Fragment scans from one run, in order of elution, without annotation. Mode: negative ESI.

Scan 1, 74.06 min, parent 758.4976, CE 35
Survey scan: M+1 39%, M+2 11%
strong (>30%): 671.488
medium (5-30%): 391.343 409.331

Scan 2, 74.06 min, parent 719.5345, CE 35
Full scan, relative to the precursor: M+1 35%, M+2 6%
strong (>30%): 659.636 660.583

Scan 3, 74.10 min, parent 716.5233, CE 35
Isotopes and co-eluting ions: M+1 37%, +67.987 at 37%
strong (>30%): 255.258 281.302
medium (5-30%): 452.396

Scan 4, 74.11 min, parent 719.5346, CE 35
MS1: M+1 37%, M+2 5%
strong (>30%): 659.579
medium (5-30%): 282.350

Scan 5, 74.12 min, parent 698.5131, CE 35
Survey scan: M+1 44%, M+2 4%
strong (>30%): 279.336 436.339
medium (5-30%): 418.276

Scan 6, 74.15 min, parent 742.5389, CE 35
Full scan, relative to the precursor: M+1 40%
strong (>30%): 281.295
medium (5-30%): 279.310 478.424

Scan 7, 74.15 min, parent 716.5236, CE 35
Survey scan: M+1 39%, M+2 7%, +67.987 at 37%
strong (>30%): 255.296 281.277
medium (5-30%): 253.297 452.394

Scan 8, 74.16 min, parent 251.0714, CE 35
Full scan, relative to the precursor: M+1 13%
strong (>30%): 207.177 208.167 209.117 221.976 223.146
medium (5-30%): 169.014 194.237 206.060 214.948 233.092

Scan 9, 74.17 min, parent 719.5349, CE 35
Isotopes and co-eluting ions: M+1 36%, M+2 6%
strong (>30%): 659.571

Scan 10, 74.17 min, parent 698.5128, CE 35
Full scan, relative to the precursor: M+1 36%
strong (>30%): 279.300
medium (5-30%): 418.494 436.386

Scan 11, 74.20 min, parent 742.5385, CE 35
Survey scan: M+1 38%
strong (>30%): 281.256
medium (5-30%): 478.415

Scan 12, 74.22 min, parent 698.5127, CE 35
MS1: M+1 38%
strong (>30%): 279.319
medium (5-30%): 436.501
weak (<5%): 418.315

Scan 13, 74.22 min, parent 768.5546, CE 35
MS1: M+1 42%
strong (>30%): 283.316 305.281
medium (5-30%): 480.298

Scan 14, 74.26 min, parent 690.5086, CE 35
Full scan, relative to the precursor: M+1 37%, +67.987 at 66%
strong (>30%): 227.260 452.421
medium (5-30%): 434.396 480.482 603.476 628.949 633.397 644.000 654.277 672.476

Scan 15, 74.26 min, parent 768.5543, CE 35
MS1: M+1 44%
strong (>30%): 305.262
medium (5-30%): 480.488

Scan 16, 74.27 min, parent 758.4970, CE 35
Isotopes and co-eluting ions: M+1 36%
strong (>30%): 671.505
medium (5-30%): 391.265
weak (<5%): 409.390 415.462

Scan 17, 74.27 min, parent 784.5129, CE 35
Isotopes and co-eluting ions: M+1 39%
strong (>30%): 697.431 698.466
medium (5-30%): 417.296

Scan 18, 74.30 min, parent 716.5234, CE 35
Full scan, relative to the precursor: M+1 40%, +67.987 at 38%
strong (>30%): 255.225 281.273
medium (5-30%): 282.282 452.288
weak (<5%): 478.317

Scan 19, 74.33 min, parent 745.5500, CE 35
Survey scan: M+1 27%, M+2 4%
strong (>30%): 685.689

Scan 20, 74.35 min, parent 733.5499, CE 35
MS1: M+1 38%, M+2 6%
strong (>30%): 673.585

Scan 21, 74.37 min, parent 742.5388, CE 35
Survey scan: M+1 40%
strong (>30%): 281.258
medium (5-30%): 279.348 282.306 478.501 479.397

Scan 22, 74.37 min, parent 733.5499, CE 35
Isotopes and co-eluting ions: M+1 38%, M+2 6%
strong (>30%): 673.637 674.622

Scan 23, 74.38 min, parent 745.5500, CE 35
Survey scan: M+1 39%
strong (>30%): 685.575

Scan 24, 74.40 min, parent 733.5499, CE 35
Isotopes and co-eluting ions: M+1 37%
strong (>30%): 673.605

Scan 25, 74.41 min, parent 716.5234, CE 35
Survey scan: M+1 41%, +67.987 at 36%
strong (>30%): 255.242 281.310
medium (5-30%): 253.307 282.327 452.349

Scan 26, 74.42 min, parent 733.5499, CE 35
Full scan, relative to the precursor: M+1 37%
strong (>30%): 673.614 674.557

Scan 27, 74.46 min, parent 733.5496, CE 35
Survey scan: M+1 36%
strong (>30%): 673.602

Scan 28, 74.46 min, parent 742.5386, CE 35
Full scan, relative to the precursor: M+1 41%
strong (>30%): 281.266
medium (5-30%): 478.391
weak (<5%): 479.356

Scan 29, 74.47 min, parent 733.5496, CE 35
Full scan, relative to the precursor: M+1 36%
strong (>30%): 673.655 674.586

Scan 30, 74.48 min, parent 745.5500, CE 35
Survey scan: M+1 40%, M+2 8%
strong (>30%): 685.665
medium (5-30%): 281.172 282.329

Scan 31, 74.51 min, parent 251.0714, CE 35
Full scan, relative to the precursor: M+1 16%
strong (>30%): 181.090 207.165 208.103 214.870 222.258 223.098
medium (5-30%): 165.130 185.008 195.252 236.130

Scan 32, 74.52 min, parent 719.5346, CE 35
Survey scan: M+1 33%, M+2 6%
strong (>30%): 659.654 660.690

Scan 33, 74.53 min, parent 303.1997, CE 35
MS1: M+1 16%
strong (>30%): 285.208

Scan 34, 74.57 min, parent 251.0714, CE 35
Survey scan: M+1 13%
strong (>30%): 207.118 208.092 209.109 214.909 223.213
medium (5-30%): 167.202 180.995 195.238 204.881 233.229

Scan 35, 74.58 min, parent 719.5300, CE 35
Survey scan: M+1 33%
strong (>30%): 659.602

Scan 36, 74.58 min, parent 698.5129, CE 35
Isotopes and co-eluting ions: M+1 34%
strong (>30%): 279.271
medium (5-30%): 418.504 436.449

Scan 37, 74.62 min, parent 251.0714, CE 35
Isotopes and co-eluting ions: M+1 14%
strong (>30%): 207.204 208.208 209.201 214.995 222.074 223.049 233.200
medium (5-30%): 160.902 181.035 224.040

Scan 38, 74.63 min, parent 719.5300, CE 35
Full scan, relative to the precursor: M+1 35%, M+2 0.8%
strong (>30%): 659.581

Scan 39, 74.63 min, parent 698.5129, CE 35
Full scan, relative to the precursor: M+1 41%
strong (>30%): 279.247
medium (5-30%): 436.422

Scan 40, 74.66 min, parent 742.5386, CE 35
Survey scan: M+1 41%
strong (>30%): 281.341
medium (5-30%): 279.270 478.357

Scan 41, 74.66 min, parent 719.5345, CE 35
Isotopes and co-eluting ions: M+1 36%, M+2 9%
strong (>30%): 659.583
medium (5-30%): 282.289

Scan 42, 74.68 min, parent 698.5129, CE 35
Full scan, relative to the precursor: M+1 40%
strong (>30%): 279.249
medium (5-30%): 436.398

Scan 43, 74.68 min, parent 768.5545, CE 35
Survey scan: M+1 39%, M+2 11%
strong (>30%): 305.340
medium (5-30%): 480.408

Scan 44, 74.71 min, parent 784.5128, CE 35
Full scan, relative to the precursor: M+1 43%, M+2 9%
strong (>30%): 697.527
medium (5-30%): 281.305 417.291
weak (<5%): 435.236 454.381 716.557

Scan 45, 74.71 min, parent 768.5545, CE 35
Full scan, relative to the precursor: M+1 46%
strong (>30%): 305.316
medium (5-30%): 480.332

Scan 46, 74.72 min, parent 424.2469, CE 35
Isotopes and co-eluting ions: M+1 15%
strong (>30%): 227.188

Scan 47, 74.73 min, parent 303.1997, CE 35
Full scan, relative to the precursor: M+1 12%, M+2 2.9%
strong (>30%): 285.221

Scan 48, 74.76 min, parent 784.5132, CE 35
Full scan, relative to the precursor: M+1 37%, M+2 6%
strong (>30%): 697.493
medium (5-30%): 281.280 417.363 435.346 716.705
weak (<5%): 454.209

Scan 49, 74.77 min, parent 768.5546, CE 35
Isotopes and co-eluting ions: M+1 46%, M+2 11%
strong (>30%): 283.311 305.331
medium (5-30%): 480.376

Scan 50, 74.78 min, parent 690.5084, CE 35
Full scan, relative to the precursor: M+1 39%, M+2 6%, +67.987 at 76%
strong (>30%): 255.248
medium (5-30%): 227.286 283.318 452.390 480.453

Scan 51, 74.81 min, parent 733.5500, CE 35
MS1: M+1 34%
strong (>30%): 673.612

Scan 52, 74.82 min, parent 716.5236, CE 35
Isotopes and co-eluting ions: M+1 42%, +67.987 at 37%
strong (>30%): 255.297 281.294
medium (5-30%): 282.341 452.384 478.366
weak (<5%): 480.332

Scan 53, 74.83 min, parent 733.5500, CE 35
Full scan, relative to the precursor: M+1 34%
strong (>30%): 673.609 674.586

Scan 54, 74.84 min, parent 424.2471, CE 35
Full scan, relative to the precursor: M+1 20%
strong (>30%): 227.174

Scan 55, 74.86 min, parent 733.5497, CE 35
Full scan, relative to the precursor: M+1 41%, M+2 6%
strong (>30%): 673.600

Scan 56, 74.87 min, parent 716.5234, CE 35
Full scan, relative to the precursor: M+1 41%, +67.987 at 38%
strong (>30%): 255.222 281.274
medium (5-30%): 253.206 282.286 452.380

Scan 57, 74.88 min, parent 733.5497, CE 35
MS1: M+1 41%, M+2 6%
strong (>30%): 673.631 674.572

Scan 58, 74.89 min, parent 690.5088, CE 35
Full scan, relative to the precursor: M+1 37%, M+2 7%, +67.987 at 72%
strong (>30%): 227.205 452.379
medium (5-30%): 391.684 480.344 643.896 653.757
weak (<5%): 654.476 660.057 672.280

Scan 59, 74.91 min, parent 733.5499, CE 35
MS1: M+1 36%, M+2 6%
strong (>30%): 673.601

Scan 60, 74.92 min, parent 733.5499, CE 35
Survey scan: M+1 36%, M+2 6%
strong (>30%): 673.671 674.610

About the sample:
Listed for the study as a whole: food metagenome, blank sample
Acquired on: LTQ-FT (Thermo Fisher Scientific)
Sample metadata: food: Cheeses (processed); organism: food metagenome
Project: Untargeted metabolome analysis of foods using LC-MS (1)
